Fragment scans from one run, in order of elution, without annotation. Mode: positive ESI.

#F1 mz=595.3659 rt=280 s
126.0953  3 | 166.0915  5 | 180.1073  3 | 285.1692  2 | 303.1796  2 | 343.1758  34 | 344.1826  71 | 345.1907  77 | 346.1940  16 | 347.1965  2 | 468.2630  11 | 469.2694  9 | 470.2790  100 | 471.2824  31 | 472.2851  4 | 592.3383  2 | 593.3497  19 | 595.3660  65

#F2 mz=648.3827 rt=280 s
73.0317  2 | 80.0571  2 | 87.0475  3 | 89.0628  19 | 102.0709  6 | 124.0840  6 | 131.0740  2 | 133.0899  35 | 134.0934  2 | 144.0814  3 | 146.0984  3 | 155.1035  4 | 166.0944  3 | 177.1174  14 | 221.1447  3 | 645.3709  4 | 645.8730  2 | 648.3804  100

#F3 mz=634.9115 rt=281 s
87.0469  11 | 89.0627  67 | 90.0667  5 | 102.0704  14 | 103.0427  12 | 124.0840  9 | 131.0738  5 | 133.0901  100 | 144.0809  20 | 166.0954  13 | 175.1021  5 | 177.1173  50 | 178.1200  6 | 180.1081  11 | 188.1108  6 | 221.1447  13 | 327.1783  7 | 633.3554  22

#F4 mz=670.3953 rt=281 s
87.0472  1 | 89.0628  5 | 124.0847  1 | 133.0901  8 | 134.0926  1 | 144.0817  3 | 166.0948  3 | 177.1177  5 | 188.1095  1 | 210.1228  1 | 221.1451  2 | 667.3848  4 | 667.8869  2 | 668.3890  1 | 670.3950  100

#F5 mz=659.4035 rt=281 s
87.0475  8 | 89.0630  61 | 102.0705  8 | 124.0845  8 | 131.0743  7 | 133.0900  100 | 134.0934  7 | 144.0811  32 | 146.0986  5 | 155.1042  8 | 166.0947  16 | 175.1023  6 | 177.1180  51 | 188.1088  9 | 221.1454  15 | 655.8677  5 | 656.3741  8 | 657.3835  6

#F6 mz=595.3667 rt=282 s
133.0901  2 | 166.0916  3 | 180.1086  2 | 285.1664  2 | 343.1760  45 | 344.1831  100 | 345.1895  47 | 346.1938  10 | 347.1976  1 | 467.2545  2 | 468.2630  19 | 469.2695  18 | 470.2788  56 | 471.2830  19 | 472.2858  3 | 592.3380  4 | 593.3510  36 | 595.3659  40

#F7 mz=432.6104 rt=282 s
73.0317  40 | 80.0573  11 | 87.0463  12 | 89.0629  88 | 97.0676  7 | 102.0711  22 | 124.0849  15 | 128.0730  12 | 133.0901  73 | 145.1050  7 | 159.1223  9 | 175.1090  7 | 177.1167  19 | 180.1073  18 | 196.0918  8 | 255.2214  12 | 386.1927  8 | 430.3442  100

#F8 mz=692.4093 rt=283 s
89.0629  4 | 133.0902  8 | 134.0937  1 | 144.0816  3 | 166.0954  3 | 177.1178  5 | 188.1088  2 | 210.1223  1 | 221.1452  1 | 430.3446  1 | 689.4000  4 | 689.9025  2 | 690.4030  1 | 692.4092  100

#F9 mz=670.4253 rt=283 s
73.0315  5 | 80.0579  9 | 87.0471  11 | 89.0631  57 | 102.0712  24 | 124.0847  23 | 131.0738  5 | 133.0902  100 | 134.0928  6 | 144.0814  6 | 146.0983  15 | 155.1036  12 | 166.0949  3 | 175.1016  5 | 177.1179  36 | 199.1309  3 | 221.1452  7 | 667.3865  5

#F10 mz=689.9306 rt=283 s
87.0473  7 | 89.0629  51 | 102.0712  13 | 124.0850  16 | 133.0904  100 | 134.0940  6 | 144.0816  22 | 146.0987  7 | 155.1040  10 | 166.0951  16 | 175.1019  6 | 177.1178  50 | 178.1213  5 | 188.1082  8 | 210.1227  5 | 221.1455  11 | 430.3453  16 | 431.3471  4

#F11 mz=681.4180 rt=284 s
87.0472  8 | 89.0629  57 | 102.0709  7 | 124.0848  11 | 131.0749  6 | 133.0901  100 | 134.0934  7 | 144.0812  29 | 155.1033  7 | 166.0953  20 | 177.1178  53 | 178.1207  7 | 188.1085  7 | 221.1449  14 | 430.3457  13 | 431.3491  6 | 677.8876  7 | 678.3849  9

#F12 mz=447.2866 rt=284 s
100.0794  2 | 128.0748  16 | 129.0781  1 | 140.1118  1 | 156.1071  2 | 161.1378  3 | 255.2191  2 | 273.2298  3 | 430.3452  100 | 431.3488  28 | 432.3520  3

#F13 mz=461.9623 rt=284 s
73.0316  40 | 80.0576  18 | 87.0474  19 | 89.0631  100 | 90.0666  5 | 102.0710  30 | 111.0771  5 | 115.0795  4 | 117.0939  3 | 124.0849  22 | 131.0743  3 | 133.0902  82 | 134.0935  6 | 146.0979  5 | 155.1043  4 | 177.1179  26 | 221.1455  4 | 444.3246  6

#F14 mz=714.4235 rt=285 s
89.0631  4 | 133.0904  8 | 134.0926  1 | 144.0813  4 | 166.0950  3 | 177.1175  5 | 178.1211  1 | 188.1091  2 | 210.1225  1 | 221.1449  1 | 232.1361  1 | 701.4149  1 | 711.4139  4 | 711.9146  3 | 712.4196  1 | 714.4231  100

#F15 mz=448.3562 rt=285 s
100.0792  2 | 128.0748  17 | 129.0777  1 | 140.1113  2 | 156.1069  1 | 161.1376  4 | 255.2184  2 | 273.2299  3 | 430.3451  100 | 431.3484  31 | 432.3509  5

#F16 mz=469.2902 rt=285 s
73.0312  6 | 80.0577  3 | 87.0478  3 | 89.0630  21 | 102.0712  6 | 124.0851  5 | 133.0903  22 | 144.0807  3 | 177.1174  10 | 180.1071  3 | 317.1619  3 | 345.1554  100 | 346.1592  19 | 347.1654  3 | 349.1949  2 | 393.2219  3 | 437.2496  3 | 467.2630  3

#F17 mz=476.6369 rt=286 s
73.0313  35 | 80.0573  17 | 87.0474  14 | 89.0627  100 | 90.0662  4 | 102.0709  34 | 111.0768  5 | 115.0785  3 | 117.0943  3 | 124.0843  19 | 131.0742  4 | 133.0898  85 | 134.0931  6 | 144.0814  5 | 146.0977  5 | 155.1028  4 | 177.1173  26 | 221.1445  5

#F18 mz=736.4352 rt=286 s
87.0473  1 | 89.0630  6 | 124.0843  1 | 133.0899  12 | 134.0933  1 | 144.0812  5 | 155.1031  1 | 166.0949  4 | 175.1009  1 | 177.1172  6 | 178.1206  1 | 188.1091  2 | 210.1226  1 | 221.1451  2 | 733.4262  3 | 733.9285  3 | 734.4315  1 | 736.4353  100

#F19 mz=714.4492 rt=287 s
80.0580  9 | 87.0465  9 | 89.0630  56 | 102.0707  21 | 124.0843  20 | 131.0746  5 | 133.0901  100 | 134.0936  6 | 144.0807  9 | 146.0979  12 | 155.1040  12 | 166.0948  7 | 175.1028  5 | 177.1172  40 | 188.1078  5 | 221.1434  10 | 711.4109  6 | 711.9170  5

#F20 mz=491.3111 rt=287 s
73.0311  34 | 80.0573  19 | 87.0467  15 | 89.0625  98 | 90.0655  6 | 102.0705  36 | 124.0840  24 | 131.0736  4 | 133.0895  100 | 134.0925  7 | 146.0979  8 | 155.1026  4 | 177.1170  29 | 221.1442  5 | 396.3361  7 | 414.3481  14 | 472.3553  20 | 473.3579  7

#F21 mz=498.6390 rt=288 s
73.0310  20 | 80.0572  12 | 87.0468  12 | 89.0624  81 | 102.0705  29 | 124.0841  22 | 133.0894  100 | 134.0930  7 | 144.0807  17 | 146.0970  9 | 166.0936  7 | 177.1171  47 | 221.1437  12 | 349.1922  9 | 393.2180  11 | 437.2473  12 | 481.2738  11 | 496.9471  10

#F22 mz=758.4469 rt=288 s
87.0470  1 | 89.0625  6 | 102.0710  1 | 124.0838  1 | 133.0894  12 | 144.0806  5 | 155.1026  1 | 166.0946  4 | 175.1005  1 | 177.1167  6 | 188.1077  2 | 210.1207  1 | 221.1434  2 | 232.1346  1 | 755.4380  4 | 755.9405  3 | 756.4449  1 | 758.4462  100

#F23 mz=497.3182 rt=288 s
73.0309  19 | 80.0571  12 | 87.0465  13 | 89.0626  82 | 102.0704  28 | 124.0836  23 | 133.0894  100 | 144.0800  13 | 146.0980  12 | 177.1167  43 | 345.1544  17 | 363.1638  10 | 393.2210  11 | 396.3347  14 | 414.3470  36 | 415.3500  11 | 437.2476  13 | 481.2757  12

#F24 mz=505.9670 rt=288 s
73.0311  23 | 80.0571  17 | 87.0467  15 | 89.0625  82 | 90.0658  5 | 102.0705  31 | 111.0761  5 | 124.0838  28 | 131.0735  6 | 133.0895  100 | 134.0932  8 | 144.0805  7 | 146.0973  9 | 155.1034  6 | 175.1003  4 | 177.1165  36 | 178.1204  4 | 221.1441  7

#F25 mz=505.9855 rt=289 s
73.0311  31 | 80.0571  21 | 87.0465  18 | 89.0623  97 | 90.0653  6 | 102.0705  39 | 111.0755  5 | 124.0837  27 | 131.0734  6 | 133.0892  100 | 134.0929  7 | 144.0800  5 | 146.0973  10 | 155.1026  6 | 166.0939  3 | 177.1162  32 | 178.1204  3 | 221.1446  4

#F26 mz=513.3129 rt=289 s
73.0310  15 | 80.0571  11 | 87.0466  11 | 89.0623  77 | 102.0703  27 | 124.0838  23 | 133.0891  100 | 144.0802  15 | 146.0971  10 | 166.0937  9 | 177.1165  49 | 221.1432  11 | 349.1917  8 | 393.2204  9 | 437.2466  10 | 481.2727  11 | 511.2876  11 | 511.6207  8

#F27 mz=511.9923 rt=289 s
73.0310  15 | 80.0568  12 | 87.0463  12 | 89.0622  88 | 102.0704  32 | 124.0837  25 | 131.0731  6 | 133.0893  100 | 134.0926  8 | 144.0805  19 | 146.0974  13 | 166.0938  8 | 177.1164  52 | 221.1439  11 | 349.1927  8 | 393.2180  10 | 437.2471  13 | 481.2737  11

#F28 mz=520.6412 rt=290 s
73.0307  18 | 80.0571  13 | 87.0463  12 | 89.0622  74 | 90.0658  4 | 102.0702  27 | 124.0836  24 | 131.0735  5 | 133.0891  100 | 134.0928  6 | 144.0800  10 | 146.0970  9 | 155.1028  6 | 166.0941  6 | 174.0773  4 | 177.1162  41 | 178.1193  4 | 221.1436  7

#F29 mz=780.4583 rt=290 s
87.0468  3 | 89.0621  17 | 102.0700  4 | 117.0942  2 | 124.0838  5 | 133.0891  27 | 134.0923  3 | 144.0799  5 | 146.0970  2 | 155.1028  3 | 166.0942  5 | 175.1002  2 | 177.1161  16 | 188.1082  3 | 221.1429  4 | 777.4497  4 | 777.9568  3 | 780.4578  100

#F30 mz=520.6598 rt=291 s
73.0307  29 | 80.0568  21 | 87.0466  17 | 89.0622  95 | 90.0650  4 | 102.0702  36 | 111.0756  6 | 124.0836  29 | 131.0729  6 | 133.0889  100 | 134.0923  8 | 144.0798  6 | 146.0968  11 | 155.1022  8 | 175.1000  4 | 177.1159  36 | 178.1191  4 | 221.1437  5

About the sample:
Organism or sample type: Homo sapiens
Acquired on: maXis
Study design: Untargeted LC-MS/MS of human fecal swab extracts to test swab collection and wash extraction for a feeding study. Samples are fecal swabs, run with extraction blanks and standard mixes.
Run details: extract: 90% ethanol, resuspended in 50% methanol; method: C18 RP-UHPLC, positive ESI, Bruker maXis Impact HD; material: feces (swab extract)
Title: feeding study
